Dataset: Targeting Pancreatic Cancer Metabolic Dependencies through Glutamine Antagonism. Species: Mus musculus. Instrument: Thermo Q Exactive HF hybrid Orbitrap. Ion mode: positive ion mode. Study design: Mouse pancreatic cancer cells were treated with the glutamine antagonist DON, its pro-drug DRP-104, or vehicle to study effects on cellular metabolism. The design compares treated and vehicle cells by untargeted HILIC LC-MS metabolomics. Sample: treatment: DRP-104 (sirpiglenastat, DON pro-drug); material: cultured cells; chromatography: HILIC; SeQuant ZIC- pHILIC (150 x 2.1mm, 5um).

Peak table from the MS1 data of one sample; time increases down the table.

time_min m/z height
23.12 121.8345 3.7e4
23.14 212.0339 6.6e4
23.17 143.0394 1.2e5
23.21 445.1628 7.8e4
23.23 121.8351 3.5e4
23.28 252.0481 4.5e4
23.35 212.1498 5.9e4
23.41 252.0479 3.6e4
23.46 121.8353 3.6e4
23.53 121.8362 3.7e4
23.60 144.9274 2.1e5
23.66 103.9557 1.0e5
23.69 252.0481 3.5e4
23.69 121.8398 3.2e4
23.75 121.8382 3.4e4
23.75 186.9438 3.4e4
23.82 121.8363 3.3e4
23.87 186.9117 1.5e5
23.94 226.9040 9.5e4
23.98 212.1504 6.2e4
24.21 212.0400 5.2e4
24.21 212.1513 5.2e4
24.21 266.8960 5.1e4
24.21 121.8154 3.2e4
24.25 121.8367 3.6e4
24.35 121.8132 3.2e4
24.42 121.9662 1.5e5
24.49 228.0059 3.3e4
24.52 128.9795 1.4e5
24.52 130.9664 1.1e5
24.52 128.9261 8.8e4
24.54 139.1228 9.6e4
24.57 128.9002 1.5e5
24.57 103.9556 1.3e5
24.57 102.1280 5.8e4
24.57 121.8816 3.9e4
24.59 121.8127 4.4e4
24.62 77.9757 1.0e5
24.62 129.0055 8.1e4
24.62 180.9638 5.3e4
24.62 158.1537 4.3e4
24.62 140.9711 4.1e4
24.65 121.8382 2.4e5
24.65 121.8158 2.0e5
24.65 77.9641 1.8e5
24.65 234.8515 1.4e5
24.65 128.9702 1.2e5
24.65 77.9977 9.3e4
24.65 77.9528 8.3e4
24.65 77.9611 5.2e4
24.65 77.9807 5.0e4
24.68 121.8600 2.5e5
24.68 274.8262 1.1e5
24.68 129.0574 9.1e4
24.68 77.9814 6.7e4
24.68 487.1786 5.8e4
24.68 121.8463 5.7e4
24.68 77.9921 5.5e4
24.68 77.9418 5.3e4
24.71 129.0061 2.6e5
24.71 77.9644 2.1e5
24.71 393.8626 1.7e5
24.71 236.0720 1.4e5
24.71 129.2999 1.3e5
24.71 466.8538 1.2e5
24.71 539.8449 1.2e5
24.71 405.1977 1.2e5
24.71 844.7725 1.0e5
24.71 77.9531 1.0e5
24.71 358.9172 6.9e4
24.71 659.7757 6.7e4
24.71 105.9538 6.3e4
24.71 128.8494 6.3e4
24.71 487.5312 6.2e4
24.71 93.7111 6.1e4
24.71 121.8536 4.9e4
24.71 121.8315 4.2e4
24.71 275.0741 4.2e4
24.71 813.7697 4.2e4
24.71 128.9175 4.0e4
24.71 273.8357 3.8e4
24.71 709.7808 3.7e4
24.71 87.2051 3.6e4
24.71 170.0961 3.2e4
24.74 720.7718 2.4e5
24.74 121.8588 2.3e5
24.74 782.7719 2.1e5
24.74 541.8176 1.9e5
24.74 526.8291 1.9e5
24.74 301.4944 1.9e5
24.74 581.8358 1.6e5
24.74 906.7724 1.5e5
24.74 968.7742 1.4e5
24.74 678.7683 1.3e5
24.74 623.8252 1.3e5
24.74 694.8446 1.3e5
24.74 77.9976 1.3e5
24.74 77.9630 1.3e5
24.74 711.7550 1.2e5
24.74 572.8037 1.2e5
24.74 519.8362 1.1e5
24.74 603.8173 1.1e5
24.74 455.8621 1.1e5
24.74 778.8267 1.1e5
24.74 696.8177 9.9e4
24.74 731.7496 8.9e4
24.74 317.9957 8.8e4
24.74 128.9306 8.7e4
24.74 413.8711 8.7e4
24.74 121.8569 8.5e4
24.74 362.0217 8.5e4
24.74 77.9522 8.3e4
24.74 142.9665 8.0e4
24.74 875.7739 8.0e4
24.74 848.7177 7.8e4
24.74 128.9157 7.3e4
24.74 677.8119 7.1e4
24.74 77.9417 6.3e4
24.74 645.8094 6.2e4
24.74 84.9637 5.9e4
24.74 976.6639 5.8e4
24.74 102.9744 5.7e4
24.74 253.0587 5.6e4
24.74 866.7551 5.3e4
24.74 866.7282 4.9e4
24.74 216.6002 4.8e4
24.74 210.9421 4.5e4
24.74 870.2610 4.2e4
24.74 862.8095 4.1e4
24.74 128.7119 3.7e4
24.74 910.7206 3.7e4
24.74 950.7372 3.3e4
24.74 129.1951 3.2e4
24.77 499.8259 2.1e5
24.77 884.7908 1.9e5
24.77 77.9752 1.9e5
24.77 128.6069 1.9e5
24.77 248.9303 1.8e5
24.77 561.8267 1.8e5
24.77 497.8539 1.5e5
24.77 610.8628 1.3e5
24.77 727.8174 1.2e5
24.77 121.7927 1.1e5
24.77 665.8171 1.1e5
24.77 780.7988 1.1e5
24.77 169.9797 1.0e5
24.77 121.8480 9.4e4
24.77 528.8531 9.1e4
24.77 718.7987 8.3e4
24.77 685.8273 7.9e4
24.77 77.9932 7.3e4
24.77 121.8431 7.2e4
24.77 559.8539 6.8e4
24.77 121.8706 6.8e4
24.77 121.8103 6.6e4
24.77 822.7387 6.4e4
24.77 791.7899 6.3e4
24.77 895.7804 6.0e4
24.77 121.8081 5.7e4
24.77 121.8338 5.4e4
24.77 235.0471 5.3e4
24.77 77.9673 5.3e4
24.77 886.7632 4.3e4
24.77 121.8303 4.3e4
24.77 121.7486 4.2e4
24.77 625.8007 4.1e4
24.77 77.9593 3.8e4
24.77 77.9499 3.4e4
24.77 235.7727 3.3e4
24.80 822.7906 2.4e5
24.80 466.8402 2.2e5
24.80 760.7909 1.8e5
24.80 129.3013 1.6e5
24.80 234.9821 1.5e5
24.80 448.8487 1.4e5
24.80 612.8361 1.4e5
24.80 128.6082 1.3e5
24.80 601.8446 1.3e5
24.80 477.8444 1.2e5
24.80 274.9918 1.1e5
24.80 583.8078 9.7e4
24.80 707.8086 9.1e4
24.80 990.7554 6.9e4
24.80 168.9855 6.7e4
24.80 674.8354 6.0e4
24.80 77.9908 5.6e4
24.80 77.9926 5.5e4
24.80 802.7805 5.2e4
24.80 168.9703 4.7e4
24.80 844.7208 4.6e4
24.80 77.9685 4.5e4
24.80 121.8697 4.3e4
24.80 93.7099 4.1e4
24.80 762.7629 3.9e4
24.80 121.8218 3.8e4
24.80 235.7703 3.8e4
24.80 121.8198 3.7e4
24.80 660.7761 3.7e4
24.80 78.0099 3.6e4
24.80 837.7155 3.5e4
24.80 464.8548 3.5e4
24.80 77.9577 3.2e4
24.83 447.8479 2.6e5
24.83 121.8602 2.6e5
24.83 382.8773 2.0e5
24.83 435.8534 2.0e5
24.83 77.9762 1.8e5
24.83 605.7909 1.8e5
24.83 413.8584 1.7e5
24.83 742.7536 1.6e5
24.83 804.7533 1.6e5
24.83 826.7355 1.5e5
24.83 550.8353 1.4e5
24.83 128.9369 1.3e5
24.83 77.9991 1.2e5
24.83 234.8539 1.2e5
24.83 954.6811 1.1e5
24.83 274.8291 1.1e5
24.83 519.8222 9.5e4
24.83 121.8819 9.0e4
24.83 404.8853 8.9e4
24.83 152.9481 8.6e4
24.83 928.7541 8.6e4
24.83 320.9030 8.4e4
24.83 170.9499 7.9e4
24.83 667.7898 6.3e4
24.83 811.7988 6.0e4
24.83 360.8770 5.9e4
24.83 817.7176 5.8e4
24.83 804.7286 5.8e4
24.83 340.9945 5.3e4
24.83 340.7697 5.1e4
24.83 186.9116 4.6e4
24.83 853.7894 4.2e4
24.83 274.7449 4.0e4
24.83 78.0215 3.8e4
24.83 216.6014 3.7e4
24.83 216.0659 3.5e4
24.85 77.9759 1.7e5
24.85 487.3557 1.7e5
24.85 398.8833 1.5e5
24.85 128.6349 1.3e5
24.85 625.7859 1.2e5
24.85 129.2730 1.1e5
24.85 128.9350 1.1e5
24.85 121.8498 1.0e5
24.85 656.7987 9.5e4
24.85 870.6992 9.5e4
24.85 77.9947 9.5e4
24.85 77.9821 9.4e4
24.85 634.8174 9.4e4
24.85 687.7997 7.8e4
24.85 749.7998 7.5e4
24.85 77.9840 7.0e4
24.85 290.8834 6.6e4
24.85 121.8289 6.5e4
24.85 168.9055 6.4e4
24.85 729.7898 6.2e4
24.85 84.9639 6.1e4
24.85 77.9676 5.8e4
24.85 234.7872 5.8e4
24.85 77.9621 5.7e4
24.85 340.7660 5.7e4
24.85 121.8067 5.0e4
24.85 121.8414 4.9e4
24.85 932.6995 4.7e4
24.85 121.8045 4.0e4
24.85 121.8641 4.0e4
24.85 77.9736 3.6e4
24.87 77.9871 2.5e5
24.87 169.9492 1.2e5
24.87 643.8356 1.2e5
24.87 77.9789 4.0e4
24.87 553.3102 3.7e4
24.90 77.9651 1.6e5
24.90 77.9767 1.5e5
24.90 128.9683 1.3e5
24.90 128.9330 1.1e5
24.90 426.8671 7.2e4
24.90 121.8445 6.7e4
24.90 121.8491 6.7e4
24.90 226.9040 6.3e4
24.90 128.9852 5.6e4
24.90 488.8673 5.5e4
24.90 121.7710 4.8e4
24.90 128.7123 3.5e4
24.92 128.9008 2.4e5
24.92 77.9656 1.2e5
24.92 128.9835 1.1e5
24.92 77.9539 1.0e5
24.92 128.9733 9.5e4
24.92 121.8830 7.1e4
24.92 121.7934 6.7e4
24.92 129.0111 3.2e4
24.94 77.9881 1.7e5
24.94 121.8609 1.6e5
24.94 128.9783 1.2e5
24.94 77.9986 8.6e4
24.94 136.0616 6.8e4
24.94 158.1536 5.3e4
24.94 357.9881 5.0e4
24.94 142.9480 3.2e4
24.96 121.8391 1.1e5
24.96 121.7941 5.7e4
24.96 208.0011 4.4e4
24.98 234.9841 3.4e4
25.00 140.9712 5.7e4
25.00 132.9646 4.9e4
25.00 77.9900 4.4e4
25.00 327.0070 3.3e4
25.02 103.9557 1.3e5
25.02 129.2730 5.8e4
25.02 250.8907 5.0e4
25.02 678.7709 4.9e4
25.06 121.8162 1.1e5
25.06 168.0686 5.9e4
25.12 112.9799 3.7e4
25.14 213.0937 4.1e4
25.21 115.1231 3.6e4
25.23 139.1229 5.2e4
25.23 228.0060 5.0e4
25.25 212.1503 4.7e4
25.27 121.8359 3.6e4
25.34 111.0918 6.1e4
25.43 121.8379 3.1e4
25.50 226.9040 3.3e4
25.50 121.8354 3.3e4
25.53 164.9299 5.1e4
25.53 212.0402 4.2e4
25.53 186.9118 3.6e4
25.55 212.1515 5.3e4
25.60 396.8469 5.9e4
25.62 250.8910 2.3e5
25.62 290.8832 1.7e5
25.62 356.8545 8.9e4
25.65 184.9199 9.5e4
25.67 146.9255 7.0e4
25.67 212.0385 5.8e4
25.67 372.8283 5.5e4
25.67 412.8206 3.5e4
25.67 121.8345 3.2e4
25.69 306.8571 1.1e5
25.69 388.8020 4.5e4
25.72 266.8649 1.8e5
25.76 322.8307 8.4e4
25.76 284.8367 3.4e4
25.79 162.8993 2.2e5
25.79 282.8386 2.0e5
25.79 200.8937 8.4e4
25.79 404.7761 3.9e4
25.79 121.8363 3.2e4
25.81 338.8048 7.4e4
25.83 212.1497 5.1e4
25.86 78.9563 1.5e5
25.98 96.9281 2.1e5
26.00 216.8673 1.2e5
26.00 354.7784 7.9e4
26.00 245.9782 5.3e4
26.00 300.8107 5.1e4
26.00 316.7844 4.8e4
26.00 232.8413 4.3e4
26.00 436.7236 3.9e4
26.00 356.7767 3.2e4
26.02 314.7863 1.3e5
26.02 421.1715 6.1e4
26.02 420.7498 3.9e4
26.02 370.7524 3.7e4
26.04 138.9192 7.0e4
26.07 298.8127 2.3e5
26.07 232.0400 6.8e4
26.07 212.0400 4.9e4
26.09 121.8390 3.7e4
26.11 212.1501 5.3e4
26.20 121.8354 3.3e4
26.25 322.8310 7.5e4
26.32 103.9557 9.3e4
26.32 388.8022 3.3e4
26.34 266.8649 1.3e5
26.34 306.8570 7.2e4
26.41 212.1508 6.9e4
26.41 121.8366 3.7e4
26.43 250.8910 1.1e5
26.43 146.9255 6.5e4
26.45 184.9198 7.1e4
26.50 180.9038 3.9e4
26.50 121.8361 3.4e4
26.52 290.8831 6.1e4
26.55 212.1493 6.2e4
26.69 212.0340 5.4e4
26.82 228.1954 3.8e4
26.87 340.8809 3.5e4
26.94 212.0380 6.1e4
26.94 121.8369 3.4e4
27.03 212.0341 6.1e4
27.05 121.8379 3.2e4
27.10 212.0393 6.9e4
27.19 212.1506 6.7e4
27.37 212.0404 6.5e4
27.37 212.1520 5.0e4
27.40 212.0385 8.2e4
